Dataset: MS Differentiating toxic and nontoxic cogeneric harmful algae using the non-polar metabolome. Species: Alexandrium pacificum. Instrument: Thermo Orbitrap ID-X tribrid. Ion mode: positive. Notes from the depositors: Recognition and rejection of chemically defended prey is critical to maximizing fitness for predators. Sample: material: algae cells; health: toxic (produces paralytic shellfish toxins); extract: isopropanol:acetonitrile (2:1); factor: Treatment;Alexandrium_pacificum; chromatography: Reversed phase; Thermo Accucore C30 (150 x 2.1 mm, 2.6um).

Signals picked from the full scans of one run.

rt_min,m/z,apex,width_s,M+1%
9.44,810.791,9.8e6,3,55
9.44,864.838,5.2e6,4,65
9.45,1032.896,5.0e6,3,79
9.47,1150.995,8.6e6,5,81
9.49,956.864,9.5e6,3,63
9.50,906.849,5.5e7,3,65
9.51,976.927,5.0e6,3,67
9.51,880.833,1.2e7,4,60
9.53,932.864,4.8e6,4,61
9.55,391.284,8.8e6,80,28
9.58,1034.911,9.2e6,3,71
9.59,1008.895,4.4e7,3,72
9.59,958.880,2.9e7,3,66
9.66,934.880,2.2e7,3,64
9.67,908.864,8.2e6,3,64
9.68,960.895,6.0e6,4,67
9.75,478.389,8.8e6,169,34
9.80,962.911,2.3e7,4,68
10.17,492.405,4.5e6,165,-
